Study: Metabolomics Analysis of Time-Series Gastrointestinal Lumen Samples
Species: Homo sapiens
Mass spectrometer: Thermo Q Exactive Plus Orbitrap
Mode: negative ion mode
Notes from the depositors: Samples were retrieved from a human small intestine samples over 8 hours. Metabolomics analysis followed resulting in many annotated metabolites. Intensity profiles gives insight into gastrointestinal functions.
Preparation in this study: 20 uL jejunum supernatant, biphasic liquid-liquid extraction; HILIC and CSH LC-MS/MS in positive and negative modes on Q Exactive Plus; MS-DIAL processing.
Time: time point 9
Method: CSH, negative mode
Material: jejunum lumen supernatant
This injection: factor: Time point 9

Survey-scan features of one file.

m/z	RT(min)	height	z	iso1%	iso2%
364.888	4.83	1.1e5	-	-	-
215.081	4.83	9.0e4	-	-	-
483.325	4.84	2.4e5	-	-	-
439.282	4.84	1.7e5	-	-	-
297.997	4.84	1.5e5	-	-	-
135.034	4.85	2.6e5	-	-	-
212.048	4.85	1.8e5	-	-	-
300.911	4.85	1.0e5	-	-	-
220.019	4.85	1.6e5	-	-	-
212.050	4.86	2.2e5	-	-	-
116.927	4.86	1.7e5	-	-	-
750.527	4.87	2.9e5	1	47	-
714.551	4.87	2.2e5	1	58	-
137.026	4.87	1.6e5	-	-	-
212.099	4.87	1.5e5	-	-	-
449.311	4.87	7.7e5	1	32	-
464.329	4.87	6.6e5	-	-	-
212.926	4.87	3.7e5	-	-	-
298.129	4.87	3.5e5	-	-	-
533.421	4.87	3.0e5	-	-	-
211.226	4.87	2.9e5	-	-	-
143.106	4.87	2.5e5	-	-	-
672.413	4.87	2.0e5	-	-	-
774.571	4.87	2.0e5	-	-	-
434.337	4.87	1.8e5	-	-	-
393.295	4.87	1.8e5	-	-	-
256.082	4.87	1.7e5	-	-	-
213.019	4.87	1.4e5	-	-	-
383.173	4.87	1.3e5	-	-	-
352.212	4.87	1.2e5	-	-	-
419.318	4.88	4.0e5	-	-	-
166.031	4.88	3.6e5	-	-	-
316.103	4.88	2.6e5	-	-	-
269.087	4.88	1.6e5	-	-	-
612.392	4.88	1.5e5	-	-	-
593.441	4.88	1.1e5	-	-	-
230.048	4.89	2.5e5	-	-	-
197.047	4.89	2.1e5	-	-	-
171.138	4.89	2.1e5	-	-	-
465.325	4.89	1.5e5	-	-	-
287.993	4.89	1.4e5	-	-	-
403.305	4.89	1.1e5	-	-	-
344.134	4.89	3.5e5	-	-	-
223.019	4.89	2.9e5	-	-	-
393.283	4.89	2.4e5	-	-	-
302.087	4.89	1.1e5	-	-	-
211.066	4.89	1.0e5	-	-	-
276.990	4.89	1.0e5	-	-	-
184.042	4.90	5.0e5	-	-	-
294.178	4.90	2.0e5	-	-	-
305.022	4.90	2.0e5	-	-	-
396.929	4.90	1.9e5	-	-	-
209.003	4.90	1.5e5	-	-	-
370.243	4.90	1.4e5	-	-	-
366.992	4.90	1.3e5	-	-	-
557.456	4.90	1.2e5	-	-	-
673.415	4.90	1.2e5	-	-	-
121.028	4.90	1.2e5	-	-	-
379.267	4.90	1.2e5	-	-	-
619.460	4.90	1.1e5	-	-	-
186.112	4.90	9.8e4	-	-	-
433.334	4.90	6.4e5	-	-	-
314.927	4.90	2.5e5	-	-	-
577.413	4.90	2.0e5	-	-	-
202.986	4.90	1.9e5	-	-	-
471.383	4.90	1.7e5	-	-	-
148.112	4.90	1.7e5	-	-	-
226.090	4.90	1.4e5	-	-	-
286.111	4.90	1.1e5	-	-	-
244.064	4.91	5.3e5	-	-	-
116.971	4.91	2.0e5	-	-	-
262.020	4.91	1.9e5	-	-	-
284.267	4.91	1.7e5	-	-	-
227.200	4.91	1.4e5	-	-	-
358.945	4.91	1.3e5	-	-	-
445.352	4.92	2.8e5	-	-	-
436.378	4.92	1.0e5	-	-	-
533.404	4.92	1.3e5	-	-	-
240.945	4.92	9.2e4	-	-	-
311.168	4.93	2.6e5	-	-	-
284.990	4.93	1.1e5	-	-	-
482.332	4.94	2.4e5	-	-	-
394.262	4.94	1.3e5	-	-	-
439.282	4.95	1.8e5	-	-	-
334.106	4.95	1.0e5	-	-	-
790.559	4.96	1.4e5	1	43	-
358.994	4.96	1.1e5	-	-	-
486.899	4.96	1.1e5	-	-	-
233.923	4.97	1.8e5	-	-	-
414.886	4.97	1.3e5	-	-	-
915.596	4.97	1.1e5	1	41	-
212.103	4.99	1.1e5	-	-	-
215.081	4.99	7.5e4	-	-	-
286.911	5.00	4.4e5	-	-	-
291.006	5.00	2.1e5	-	-	-
292.945	5.00	1.2e5	-	-	-
226.054	5.00	9.8e4	-	-	-
568.493	5.01	1.7e5	-	-	-
471.383	5.01	1.2e5	-	-	-
218.962	5.01	8.1e4	-	-	-
863.563	5.02	7.1e5	1	43	-
544.449	5.02	7.0e5	1	35	29
840.574	5.02	1.8e5	-	-	-
447.217	5.02	1.4e5	-	-	-
137.026	5.03	1.4e5	-	-	-
288.908	5.05	2.5e5	-	-	-
116.927	5.05	1.2e5	-	-	-
268.900	5.05	1.1e5	-	-	-
299.993	5.05	1.0e5	-	-	-
210.930	5.05	3.8e5	-	-	-
199.169	5.05	1.6e5	-	-	-
865.587	5.05	1.5e5	1	70	-
236.970	5.05	1.2e5	-	-	-
264.016	5.05	9.7e4	-	-	-
445.220	5.06	3.3e5	-	-	-
483.326	5.06	3.3e5	1	36	-
297.997	5.06	1.6e5	-	-	-
156.980	5.06	9.5e4	-	-	-
481.329	5.07	7.5e5	-	-	-
508.348	5.07	1.8e5	1	25	-
368.246	5.07	4.3e5	-	-	-
220.019	5.07	2.4e5	-	-	-
325.183	5.07	2.1e5	-	-	-
137.026	5.07	1.3e5	-	-	-
139.005	5.08	5.7e5	-	-	-
923.497	5.08	2.4e5	-	-	-
226.090	5.08	1.5e5	-	-	-
925.494	5.08	1.3e5	-	-	-
215.081	5.08	1.1e5	-	-	-
141.012	5.08	8.0e4	-	-	-
493.360	5.08	7.6e4	-	-	-
378.275	5.09	3.8e5	-	-	-
211.227	5.09	2.8e5	-	-	-
913.537	5.09	1.6e5	1	86	-
403.305	5.09	1.5e5	-	-	-
358.150	5.09	7.6e5	-	-	-
433.334	5.09	4.4e5	1	40	-
419.318	5.09	3.4e5	1	17	-
749.149	5.09	2.3e5	-	-	-
230.048	5.09	1.9e5	-	-	-
126.091	5.09	1.4e5	-	-	-
187.383	5.10	7.7e5	-	-	-
449.311	5.10	6.5e5	1	27	-
187.388	5.10	4.3e5	-	-	-
298.129	5.10	3.2e5	-	-	-
445.352	5.10	3.0e5	1	23	-
143.106	5.10	2.9e5	-	-	-
1500.067	5.10	2.9e5	1	92	-
187.634	5.10	2.8e5	-	-	-
816.574	5.10	2.6e5	1	62	-
316.103	5.10	2.6e5	-	-	-
817.520	5.10	2.3e5	1	40	-
1467.115	5.10	1.8e5	-	-	-
187.639	5.10	1.8e5	-	-	-
409.404	5.10	1.5e5	-	-	-
159.101	5.10	7.3e4	-	-	-
255.152	5.10	7.3e4	-	-	-
171.101	5.11	2.9e5	-	-	-
391.302	5.11	8.6e4	-	-	-
197.047	5.12	1.9e5	-	-	-
577.412	5.12	1.5e5	-	-	-
121.028	5.12	1.4e5	-	-	-
256.082	5.12	1.4e5	-	-	-
302.088	5.12	1.4e5	-	-	-
391.272	5.12	9.7e4	-	-	-
778.604	5.12	1.9e5	-	-	-
287.993	5.12	1.8e5	-	-	-
701.558	5.12	1.7e5	-	-	-
269.087	5.12	1.4e5	-	-	-
344.134	5.13	3.9e5	-	-	-
304.208	5.13	2.8e5	-	-	-
857.598	5.13	2.7e5	1	65	-
413.362	5.13	2.6e5	-	-	-
212.099	5.13	2.2e5	-	-	-
843.582	5.13	2.1e5	-	-	-
450.363	5.13	1.6e5	-	-	-
186.112	5.13	7.8e4	-	-	-
423.419	5.14	6.0e5	1	36	-
157.085	5.14	1.5e5	-	-	-
541.321	5.15	3.3e5	1	20	-
552.407	5.15	2.9e5	-	-	-
166.031	5.15	2.8e5	-	-	-
699.631	5.15	2.5e5	-	-	-
403.333	5.15	1.7e5	-	-	-
213.133	5.15	1.7e5	-	-	-
137.026	5.15	1.5e5	-	-	-
403.305	5.15	7.7e4	-	-	-
449.359	5.15	6.1e5	-	-	-
331.266	5.15	4.3e5	1	16	-
435.344	5.15	2.8e5	-	-	-
508.348	5.15	2.5e5	-	-	-
262.020	5.15	2.1e5	-	-	-
232.978	5.15	2.0e5	-	-	-
370.243	5.15	1.7e5	-	-	-
409.243	5.15	1.4e5	-	-	-
814.720	5.15	1.4e5	-	-	-
813.718	5.15	1.3e5	-	-	-
212.126	5.16	7.8e5	-	-	-
469.264	5.16	2.6e5	-	-	-
156.942	5.16	2.1e5	-	-	-
439.282	5.16	1.7e5	-	-	-
220.019	5.16	1.5e5	-	-	-
142.039	5.16	1.2e5	-	-	-
209.933	5.16	9.5e4	-	-	-
297.152	5.17	1.2e5	-	-	-
176.948	5.18	3.1e5	-	-	-
208.933	5.19	7.5e5	-	-	-
118.028	5.19	1.9e5	-	-	-
155.945	5.19	1.8e5	-	-	-
175.952	5.19	1.1e5	-	-	-
269.248	5.19	9.5e4	-	-	-
286.911	5.19	4.9e5	-	-	-
394.261	5.19	1.9e5	-	-	-
447.217	5.19	1.4e5	-	-	-
210.930	5.20	4.0e5	-	-	-
396.929	5.21	1.3e5	-	-	-
234.920	5.21	2.9e5	-	-	-
370.867	5.21	9.7e4	-	-	-
880.617	5.21	9.5e4	-	-	-
116.971	5.22	2.1e5	-	-	-
299.005	5.24	1.3e5	-	-	-
276.942	5.24	1.2e5	-	-	-
381.008	5.24	9.5e4	-	-	-
297.996	5.25	1.5e5	-	-	-
137.026	5.25	1.3e5	-	-	-
233.923	5.26	2.1e5	-	-	-
445.220	5.26	3.0e5	1	40	-
288.908	5.26	2.7e5	-	-	-
439.282	5.26	1.6e5	-	-	-
220.019	5.26	1.6e5	-	-	-
424.423	5.26	9.8e4	-	-	-
336.909	5.26	9.7e4	-	-	-
842.590	5.27	4.4e5	1	43	-
483.326	5.27	3.9e5	-	-	-
292.945	5.27	1.2e5	-	-	-
212.103	5.27	1.3e5	-	-	-
116.024	5.27	9.2e4	-	-	-
118.028	5.28	1.8e5	-	-	-
215.081	5.28	9.3e4	-	-	-
292.890	5.29	2.6e5	-	-	-
276.991	5.29	1.3e5	-	-	-
904.617	5.31	4.6e5	1	50	23
135.034	5.31	3.0e5	-	-	-
879.605	5.31	7.6e5	1	44	7
115.919	5.31	1.0e5	-	-	-
213.136	5.32	1.6e5	-	-	-
211.066	5.32	9.8e4	-	-	-
582.509	5.33	9.0e4	-	-	-
558.464	5.34	3.2e5	-	-	-
116.927	5.34	1.6e5	-	-	-
330.999	5.34	9.3e4	-	-	-
509.351	5.34	9.1e4	-	-	-
213.089	5.35	1.8e5	-	-	-
240.944	5.35	1.1e5	-	-	-
212.099	5.35	1.9e5	-	-	-
310.901	5.35	1.9e5	-	-	-
212.045	5.35	1.6e5	-	-	-
215.081	5.35	1.0e5	-	-	-
387.025	5.36	1.2e5	-	-	-
404.896	5.36	1.1e5	-	-	-
910.627	5.36	1.0e5	-	-	-
135.034	5.38	2.2e5	-	-	-
393.294	5.38	1.7e5	-	-	-
212.052	5.39	1.9e5	-	-	-
433.334	5.41	4.3e5	1	34	-
464.329	5.41	4.0e5	-	-	-
445.352	5.41	2.5e5	1	43	-
230.048	5.41	2.2e5	-	-	-
577.413	5.41	1.4e5	-	-	-
269.088	5.41	1.1e5	-	-	-
358.150	5.41	6.2e5	1	10	-
449.311	5.41	4.8e5	1	32	-
293.175	5.41	4.5e5	1	27	-
419.318	5.41	3.2e5	1	21	-
559.471	5.41	3.1e5	1	41	-
862.606	5.41	3.0e5	1	53	-
298.129	5.41	2.9e5	-	-	-
316.103	5.41	1.8e5	-	-	-
904.617	5.41	1.4e5	-	-	-
374.893	5.41	1.3e5	-	-	-
286.111	5.41	1.1e5	-	-	-
344.134	5.42	2.7e5	-	-	-
284.267	5.42	1.8e5	-	-	-
403.305	5.42	1.1e5	-	-	-
212.048	5.43	2.0e5	-	-	-
213.135	5.43	1.6e5	-	-	-
619.459	5.43	1.3e5	-	-	-
383.174	5.43	9.6e4	-	-	-
135.034	5.43	2.3e5	-	-	-
116.927	5.43	1.6e5	-	-	-
143.020	5.43	1.0e5	-	-	-
465.325	5.44	1.3e5	-	-	-
486.899	5.44	1.1e5	-	-	-
316.983	5.44	9.3e4	-	-	-
482.332	5.45	3.6e5	-	-	-
508.348	5.45	2.5e5	-	-	-
220.019	5.45	1.6e5	-	-	-
484.329	5.45	1.3e5	-	-	-
358.994	5.45	1.4e5	-	-	-
215.081	5.46	8.0e4	-	-	-
445.220	5.47	3.5e5	-	-	-
233.923	5.47	1.8e5	-	-	-
116.971	5.47	1.8e5	-	-	-
447.217	5.47	1.3e5	-	-	-
297.996	5.47	1.2e5	-	-	-
334.106	5.47	1.2e5	-	-	-
894.630	5.47	9.8e4	-	-	-
409.243	5.47	9.4e4	-	-	-
299.993	5.47	8.5e4	-	-	-
1173.758	5.48	2.6e5	1	84	-
414.886	5.49	1.0e5	-	-	-
211.226	5.50	2.5e5	-	-	-
213.019	5.50	1.6e5	-	-	-
516.404	5.52	2.6e5	-	-	-
537.397	5.52	2.0e5	-	-	-
792.574	5.52	1.6e5	-	-	-
137.026	5.52	1.6e5	-	-	-
1211.749	5.52	1.4e5	-	-	-
215.067	5.52	9.3e4	-	-	-
118.600	5.52	2.6e5	-	-	-
947.805	5.53	6.9e5	1	69	21
304.212	5.53	1.6e5	-	-	-
418.911	5.53	1.5e5	-	-	-
118.349	5.54	7.5e5	-	-	-
536.394	5.54	6.4e5	-	-	-
118.352	5.54	3.8e5	-	-	-
135.034	5.54	2.5e5	-	-	-
393.283	5.54	2.3e5	-	-	-
463.375	5.54	1.9e5	-	-	-
358.945	5.54	1.5e5	-	-	-
118.603	5.54	1.5e5	-	-	-
127.344	5.54	1.2e5	-	-	-
212.096	5.56	2.9e5	-	-	-
155.945	5.56	1.6e5	-	-	-
900.593	5.56	1.5e5	-	-	-
196.024	5.56	1.4e5	-	-	-
1212.752	5.56	1.4e5	-	-	-
173.956	5.57	2.5e5	-	-	-
439.282	5.57	2.2e5	-	-	-
419.318	5.57	2.2e5	-	-	-
115.919	5.57	1.2e5	-	-	-
804.574	5.57	2.3e5	-	-	-
304.208	5.57	1.9e5	-	-	-
139.005	5.58	5.5e5	-	-	-
215.003	5.58	3.5e5	-	-	-
212.099	5.58	1.9e5	-	-	-
156.942	5.58	1.8e5	-	-	-
901.596	5.58	1.2e5	-	-	-
484.329	5.58	1.1e5	-	-	-
218.962	5.58	1.0e5	-	-	-
174.952	5.60	7.0e5	-	-	-
212.926	5.61	3.1e5	-	-	-
445.220	5.61	3.0e5	1	15	-
211.226	5.61	2.0e5	-	-	-
212.102	5.62	1.5e5	-	-	-
297.997	5.62	1.4e5	-	-	-
215.081	5.62	9.7e4	-	-	-
262.020	5.63	2.1e5	-	-	-
602.503	5.63	1.5e5	1	41	-
374.893	5.63	1.1e5	-	-	-
409.243	5.63	1.0e5	-	-	-
234.920	5.64	2.6e5	-	-	-
197.047	5.64	1.7e5	-	-	-
299.005	5.64	1.4e5	-	-	-
578.459	5.64	9.9e4	-	-	-
146.023	5.64	9.5e4	-	-	-
447.216	5.65	1.2e5	-	-	-
300.911	5.65	1.0e5	-	-	-
325.183	5.66	1.6e5	-	-	-
561.487	5.66	1.5e5	-	-	-
414.886	5.66	1.3e5	-	-	-
129.091	5.66	9.9e4	-	-	-
440.948	5.66	9.2e4	-	-	-
141.052	5.66	7.9e4	-	-	-
925.646	5.67	1.9e5	-	-	-
336.909	5.67	1.1e5	-	-	-
268.900	5.68	1.0e5	-	-	-
599.499	5.68	4.4e5	1	50	-
582.509	5.68	2.8e5	1	44	-
211.226	5.68	2.4e5	-	-	-
777.563	5.68	1.3e5	-	-	-
924.642	5.69	2.9e5	-	-	-
876.622	5.69	2.7e5	1	60	-
536.503	5.69	2.4e5	-	-	-
212.048	5.69	1.6e5	-	-	-
330.999	5.70	1.3e5	-	-	-
240.944	5.71	1.0e5	-	-	-
135.034	5.72	2.1e5	-	-	-
844.607	5.72	1.7e5	1	53	-
115.919	5.72	1.2e5	-	-	-
445.352	5.73	9.4e4	-	-	-
213.135	5.74	1.6e5	-	-	-
336.963	5.74	1.1e5	-	-	-
135.034	5.75	2.5e5	-	-	-
254.960	5.75	2.0e5	-	-	-
215.081	5.75	1.0e5	-	-	-
286.911	5.76	4.2e5	-	-	-
212.135	5.76	2.6e5	-	-	-
213.089	5.76	1.7e5	-	-	-
598.495	5.77	1.7e5	-	-	-
